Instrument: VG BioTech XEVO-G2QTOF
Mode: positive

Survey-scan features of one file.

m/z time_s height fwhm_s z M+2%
176.968 767 4.5e2 1 - -
158.081 767 4.0e2 1 - -
180.966 767 3.7e2 1 - -
160.025 767 8.0e2 1 - -
218.980 767 6.1e2 1 - -
278.018 767 5.3e2 1 - -
353.082 767 5.1e2 2 - -
399.039 767 5.1e2 1 - -
221.537 767 5.1e2 1 - -
401.042 767 4.1e2 1 - -
147.076 767 3.7e2 1 - -
290.054 767 3.5e2 1 - -
313.905 767 8.7e2 2 - -
200.024 767 8.3e2 1 - -
109.521 767 6.9e2 2 - -
145.048 767 6.8e2 1 - -
183.963 767 6.4e2 1 - -
203.563 767 6.2e2 1 - -
282.993 767 5.7e2 1 - -
94.545 767 5.0e2 1 - -
236.991 767 4.8e2 1 - -
315.930 767 4.1e2 1 - -
355.930 767 3.8e2 1 - -
115.961 767 4.8e2 1 - -
153.957 767 4.8e2 1 - -
186.018 767 3.6e2 1 - -
110.520 768 4.6e2 2 - -
257.938 768 4.2e2 1 - -
225.987 768 3.4e2 1 - -
89.506 768 1.0e3 2 - -
293.885 768 7.4e2 1 - -
176.956 768 5.5e2 1 - -
92.004 768 7.5e2 1 - -
99.512 768 7.0e2 2 - -
92.503 768 5.9e2 2 - -
289.980 768 5.7e2 2 - -
343.923 768 4.3e2 1 - -
89.007 768 4.2e2 1 - -
182.020 768 3.6e2 1 - -
174.956 768 9.7e2 2 - -
91.008 768 7.8e2 2 - -
99.967 768 5.0e2 2 - -
125.971 768 4.7e2 2 - -
113.518 768 4.6e2 1 - -
332.918 768 4.4e2 1 - -
99.970 768 6.0e2 1 - -
190.980 768 4.8e2 1 - -
180.004 768 4.1e2 3 - -
132.035 768 4.0e2 0 - -
100.509 768 3.5e2 1 - -
144.986 768 6.2e2 1 - -
231.975 768 4.7e2 1 - -
256.915 768 4.4e2 1 - -
114.016 768 9.6e2 2 - -
154.966 768 9.0e2 2 - -
154.990 768 5.7e2 2 - -
165.984 768 4.7e2 1 - -
138.980 768 4.1e2 2 - -
167.013 768 8.5e2 2 - -
158.985 768 8.2e2 2 - -
132.531 768 7.2e2 2 - -
125.985 768 6.6e2 1 - -
258.913 768 3.7e2 2 - -
91.006 768 7.1e2 1 - -
169.978 769 6.3e2 2 - -
302.901 769 4.7e2 1 - -
81.520 769 4.3e2 2 - -
109.524 769 4.0e2 1 - -
102.033 769 6.5e2 2 - -
141.955 769 7.2e2 1 - -
224.989 769 4.3e2 2 - -
117.960 769 6.2e2 1 - -
153.959 769 3.5e2 1 - -
167.009 769 3.5e2 1 - -
128.949 769 3.8e2 1 - -
224.995 770 4.0e2 1 - -
167.998 770 3.7e2 2 - -
154.962 770 5.0e2 1 1 -
183.960 770 3.4e2 1 - -
178.990 771 6.8e2 3 - -
256.913 771 4.5e2 2 - -
188.981 771 5.0e2 1 - -
158.984 771 5.0e2 2 - -
137.963 771 4.0e2 3 - -
165.984 772 8.1e2 1 - -
169.976 772 6.1e2 2 - -
143.961 772 4.0e2 2 - -
149.988 772 7.2e2 3 - -
154.968 772 6.0e2 2 - -
168.002 772 6.7e2 1 - -
140.949 772 4.2e2 1 - -
115.963 773 4.1e2 2 - -
186.954 773 3.5e2 1 - -
89.503 773 4.2e2 2 - -
169.978 773 6.4e2 1 - -
113.966 773 4.5e2 2 - -
174.955 774 9.7e2 1 - -
149.985 774 5.6e2 1 - -
176.952 774 5.2e2 2 - -
172.955 774 7.3e2 2 - -
186.982 774 3.9e2 1 - -
130.967 774 3.6e2 3 - -
149.988 774 5.2e2 1 - -
258.910 774 3.6e2 1 - -
165.980 775 8.2e2 1 - -
249.909 775 4.9e2 1 - -
160.981 775 4.3e2 1 - -
256.913 775 9.8e2 1 - -
354.837 775 4.6e2 2 - -
90.508 775 4.6e2 1 - -
341.809 775 4.8e2 2 - -
249.913 775 3.6e2 2 - -
195.989 775 3.9e2 2 - -
160.978 775 3.8e2 0 - -
169.974 776 6.3e2 3 - -
283.908 776 3.5e2 1 - -
256.917 776 7.8e2 1 - -
253.907 776 3.6e2 2 - -
254.911 776 9.3e2 3 1 -
254.917 776 9.8e2 2 - -
258.888 776 4.0e2 2 1 -
111.523 776 4.4e2 1 - -
165.982 777 9.0e2 4 - -
169.978 777 7.2e2 1 - -
149.986 777 5.3e2 2 - -
184.984 777 1.0e3 2 - -
254.922 777 3.8e2 2 - -
195.993 777 6.8e2 5 1 11
169.982 777 4.5e2 1 - -
186.981 777 5.6e2 5 - -
182.958 777 4.6e2 1 - -
113.018 777 3.9e2 1 - -
169.973 777 9.3e2 1 - -
182.962 777 5.2e2 4 - -
144.982 777 5.2e2 6 - -
154.971 777 3.7e2 1 - -
158.003 778 4.4e2 2 - -
202.954 778 3.5e2 1 - -
169.961 778 4.4e2 1 - -
171.993 778 5.0e2 2 - -
109.021 778 4.5e2 3 - -
169.977 778 9.0e2 1 - -
182.958 778 5.9e2 1 - -
158.001 779 3.9e2 2 - -
98.512 780 5.8e2 5 - -
202.950 780 3.6e2 4 1 -
184.984 780 9.3e2 4 - -
195.995 780 3.9e2 2 - -
223.987 780 3.8e2 3 - -
169.965 781 4.7e2 3 - -
111.522 781 3.6e2 2 - -
165.984 781 3.5e2 1 - -
195.989 781 4.8e2 3 - -
202.950 781 5.2e2 3 - -
182.965 781 5.5e2 1 - -
110.521 782 7.6e2 4 - -
199.986 782 5.7e2 1 - -
169.963 782 5.1e2 1 - -
159.965 782 5.7e2 1 - -
142.961 782 4.3e2 0 - -
109.020 782 4.0e2 1 - -
171.994 782 8.8e2 1 - -
159.965 783 6.1e2 5 - -
169.962 783 3.8e2 1 - -
156.965 783 3.7e2 2 - -
139.961 783 3.6e2 1 - -
169.976 783 1.0e3 8 - -
186.982 783 4.3e2 2 - -
241.882 783 5.3e2 2 - -
184.986 784 8.4e2 8 - -
156.969 784 4.8e2 1 - -
110.524 784 3.6e2 1 - -
241.886 784 5.0e2 2 - -
126.971 785 5.1e2 1 - -
169.964 785 4.3e2 1 - -
202.953 785 4.7e2 2 - -
180.990 785 3.7e2 3 - -
147.969 785 4.3e2 2 - -
97.968 785 4.1e2 1 - -
195.991 786 3.9e2 1 - -
182.963 786 5.4e2 0 - -
258.885 786 4.0e2 1 - -
154.965 786 5.9e2 3 - -
199.988 786 5.3e2 4 - -
195.995 787 4.9e2 2 - -
156.966 787 5.4e2 3 - -
142.960 787 4.7e2 4 - -
169.977 788 7.7e2 2 - -
169.966 788 3.7e2 1 - -
171.999 788 5.3e2 1 - -
195.992 788 4.8e2 3 - -
159.964 790 5.2e2 2 - -
154.968 790 4.2e2 3 - -
169.981 790 4.7e2 1 - -
142.962 790 4.7e2 1 - -
258.887 790 3.5e2 1 - -
202.950 791 3.9e2 1 - -
171.991 791 8.3e2 1 - -
169.965 791 3.5e2 1 2 -
184.986 791 6.2e2 2 - -
